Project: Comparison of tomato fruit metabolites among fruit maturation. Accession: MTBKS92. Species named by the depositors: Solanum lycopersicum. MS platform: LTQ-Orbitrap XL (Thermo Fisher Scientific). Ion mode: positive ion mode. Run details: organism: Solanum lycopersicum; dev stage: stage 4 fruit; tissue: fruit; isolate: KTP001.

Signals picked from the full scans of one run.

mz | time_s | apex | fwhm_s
313.992 | 3010 | 3.5e4 | 15
282.021 | 3019 | 7.7e4 | 304
235.176 | 3019 | 5.9e4 | 50
540.612 | 3023 | 4.3e4 | 18
327.039 | 3023 | 3.9e4 | 13
608.268 | 3026 | 6.1e4 | 447
280.263 | 3026 | 4.7e4 | 22
578.200 | 3030 | 3.9e4 | 11
298.274 | 3032 | 1.1e5 | 24
578.313 | 3034 | 3.9e4 | 11
327.021 | 3037 | 5.3e4 | 31
327.026 | 3043 | 5.4e4 | 13
199.151 | 3048 | 3.7e4 | 18
327.037 | 3052 | 5.4e4 | 13
149.023 | 3054 | 4.6e4 | 71
235.185 | 3058 | 1.3e5 | 11
235.176 | 3058 | 9.5e4 | 20
279.159 | 3058 | 6.5e4 | 59
205.086 | 3058 | 5.7e4 | 22
578.035 | 3059 | 4.7e4 | 16
199.155 | 3061 | 7.1e4 | 26
280.263 | 3063 | 7.3e4 | 16
577.861 | 3063 | 4.1e4 | 11
327.031 | 3065 | 4.3e4 | 11
266.123 | 3065 | 4.0e4 | 59
192.066 | 3067 | 7.1e4 | 683
199.157 | 3067 | 6.8e4 | 11
372.347 | 3068 | 4.4e4 | 16
284.018 | 3070 | 5.9e4 | 397
327.042 | 3072 | 6.1e4 | 11
389.112 | 3074 | 1.9e5 | 16
297.082 | 3074 | 1.2e5 | 20
199.156 | 3076 | 5.4e4 | 35
327.048 | 3078 | 4.4e4 | 11
298.082 | 3078 | 3.7e4 | 16
578.013 | 3078 | 3.7e4 | 26
327.069 | 3085 | 4.3e4 | 7
235.175 | 3089 | 5.7e4 | 28
199.158 | 3090 | 7.1e4 | 28
578.021 | 3090 | 3.6e4 | 37
327.020 | 3092 | 5.7e4 | 9
108.044 | 3092 | 4.3e4 | 40
578.230 | 3092 | 3.9e4 | 20
578.215 | 3092 | 3.8e4 | 18
578.190 | 3092 | 3.8e4 | 20
237.087 | 3096 | 1.7e5 | 1655
254.102 | 3096 | 1.1e5 | 1735
236.092 | 3098 | 6.7e4 | 952
578.030 | 3098 | 5.3e4 | 9
327.016 | 3098 | 4.7e4 | 9
235.185 | 3100 | 9.3e4 | 13
327.026 | 3101 | 5.7e4 | 18
235.176 | 3107 | 5.7e4 | 13
578.272 | 3113 | 3.6e4 | 16
199.158 | 3114 | 7.2e4 | 20
578.385 | 3114 | 5.1e4 | 11
578.208 | 3120 | 4.8e4 | 11
327.043 | 3123 | 5.9e4 | 22
199.159 | 3125 | 6.8e4 | 23
235.176 | 3125 | 6.4e4 | 38
199.180 | 3125 | 5.0e4 | 61
327.009 | 3130 | 3.9e4 | 14
393.240 | 3130 | 3.7e4 | 25
327.022 | 3132 | 5.7e4 | 11
301.164 | 3134 | 3.8e4 | 60
327.034 | 3135 | 4.1e4 | 9
327.027 | 3143 | 5.2e4 | 13
199.162 | 3148 | 6.1e4 | 7
578.104 | 3150 | 3.6e4 | 5
578.174 | 3152 | 3.8e4 | 41
818.413 | 3154 | 3.7e4 | 24
578.359 | 3154 | 3.6e4 | 15
578.251 | 3154 | 3.5e4 | 18
199.159 | 3155 | 6.6e4 | 27
327.043 | 3155 | 4.3e4 | 9
235.184 | 3157 | 1.0e5 | 7
327.038 | 3157 | 6.3e4 | 13
327.048 | 3161 | 4.1e4 | 20
327.055 | 3163 | 6.0e4 | 7
644.494 | 3167 | 3.1e5 | 35
732.547 | 3167 | 1.2e5 | 37
776.573 | 3167 | 4.3e4 | 39
688.521 | 3168 | 2.3e5 | 37
199.180 | 3168 | 6.2e4 | 33
213.112 | 3168 | 3.8e4 | 17
327.030 | 3168 | 3.5e4 | 6
601.472 | 3170 | 1.1e5 | 39
151.097 | 3176 | 6.5e4 | 44
556.442 | 3178 | 3.4e5 | 37
600.468 | 3178 | 3.4e5 | 37
451.363 | 3178 | 3.9e4 | 33
512.416 | 3180 | 3.3e5 | 39
468.389 | 3180 | 3.2e5 | 39
363.310 | 3180 | 1.1e5 | 42
407.337 | 3180 | 6.8e4 | 39
319.284 | 3180 | 6.8e4 | 37
195.123 | 3180 | 4.7e4 | 55
424.363 | 3185 | 2.1e5 | 42
110.020 | 3185 | 3.6e4 | 59
380.337 | 3187 | 8.1e4 | 48
235.186 | 3189 | 5.7e4 | 30
327.041 | 3189 | 5.5e4 | 33
336.311 | 3191 | 4.2e4 | 44
327.047 | 3192 | 5.2e4 | 15
199.159 | 3194 | 6.2e4 | 50
327.058 | 3205 | 5.9e4 | 6
578.392 | 3205 | 5.0e4 | 11
235.177 | 3209 | 5.9e4 | 18
578.325 | 3213 | 4.6e4 | 13
327.015 | 3214 | 3.7e4 | 9
327.010 | 3220 | 4.4e4 | 11
199.161 | 3226 | 6.2e4 | 28
607.265 | 3229 | 1.6e5 | 706
327.001 | 3229 | 5.5e4 | 15
1123.678 | 3231 | 3.5e4 | 17
237.187 | 3233 | 6.1e4 | 451
578.280 | 3235 | 3.7e4 | 53
327.271 | 3235 | 3.6e4 | 150
235.175 | 3237 | 5.6e4 | 20
113.060 | 3242 | 5.1e4 | 83
540.947 | 3242 | 4.3e4 | 39
810.415 | 3244 | 1.8e5 | 171
578.393 | 3247 | 3.8e4 | 10
145.050 | 3251 | 2.0e5 | 808
199.165 | 3251 | 7.8e4 | 12
237.221 | 3251 | 5.9e4 | 17
146.081 | 3251 | 4.2e4 | 135
190.055 | 3251 | 3.8e4 | 15
121.101 | 3251 | 3.6e4 | 81
190.067 | 3251 | 3.6e4 | 17
190.040 | 3251 | 3.6e4 | 14
578.250 | 3251 | 3.5e4 | 15
190.061 | 3251 | 3.5e4 | 34
190.046 | 3251 | 3.5e4 | 21
235.185 | 3253 | 1.1e5 | 9
212.092 | 3253 | 9.1e4 | 721
219.211 | 3253 | 5.1e4 | 17
469.393 | 3253 | 4.2e4 | 25
577.993 | 3253 | 3.9e4 | 23
578.006 | 3254 | 4.1e4 | 17
578.042 | 3256 | 3.8e4 | 9
407.337 | 3258 | 6.3e4 | 27
1119.726 | 3258 | 3.7e4 | 162
199.160 | 3259 | 4.9e4 | 14
577.923 | 3261 | 3.7e4 | 16
424.363 | 3263 | 1.5e5 | 26
380.337 | 3263 | 9.5e4 | 21
336.311 | 3263 | 8.4e4 | 23
319.284 | 3265 | 1.8e5 | 25
363.310 | 3265 | 1.5e5 | 27
199.180 | 3265 | 5.2e4 | 105
327.018 | 3265 | 5.1e4 | 25
327.007 | 3268 | 3.6e4 | 9
275.258 | 3270 | 4.9e4 | 27
235.188 | 3270 | 4.2e4 | 42
235.172 | 3270 | 3.9e4 | 29
578.457 | 3276 | 3.9e4 | 11
199.167 | 3278 | 5.9e4 | 7
327.012 | 3278 | 4.0e4 | 17
242.248 | 3281 | 5.5e4 | 20
327.033 | 3283 | 4.6e4 | 24
578.270 | 3283 | 3.8e4 | 30
199.180 | 3285 | 5.2e4 | 11
235.174 | 3285 | 4.0e4 | 33
344.316 | 3289 | 3.2e5 | 22
327.038 | 3289 | 3.8e4 | 17
235.185 | 3290 | 7.3e4 | 41
199.163 | 3290 | 6.3e4 | 11
327.050 | 3296 | 6.0e4 | 18
578.367 | 3296 | 3.8e4 | 9
113.964 | 3298 | 5.8e4 | 589
171.149 | 3303 | 2.0e5 | 691
327.042 | 3309 | 3.6e4 | 24
254.248 | 3313 | 1.4e5 | 22
199.180 | 3315 | 4.7e4 | 26
122.964 | 3316 | 4.6e4 | 74
327.051 | 3324 | 3.5e4 | 9
199.166 | 3329 | 4.5e4 | 28
578.203 | 3337 | 3.7e4 | 15
199.180 | 3338 | 4.3e4 | 15
199.168 | 3344 | 6.0e4 | 17
504.323 | 3344 | 5.6e4 | 22
327.029 | 3346 | 4.2e4 | 18
487.297 | 3346 | 3.8e4 | 24
578.106 | 3348 | 3.5e4 | 37
199.169 | 3349 | 5.0e4 | 25
242.248 | 3349 | 3.8e4 | 20
791.592 | 3351 | 5.9e4 | 41
578.202 | 3355 | 4.2e4 | 16
578.235 | 3355 | 3.9e4 | 9
790.589 | 3356 | 1.5e5 | 43
327.050 | 3356 | 3.8e4 | 12
746.562 | 3358 | 3.2e5 | 46
336.326 | 3358 | 1.1e5 | 34
685.510 | 3358 | 3.7e4 | 42
327.036 | 3360 | 5.6e4 | 24
327.201 | 3360 | 4.1e4 | 52
660.516 | 3362 | 5.9e4 | 48
578.065 | 3362 | 4.3e4 | 10
235.176 | 3363 | 6.1e4 | 42
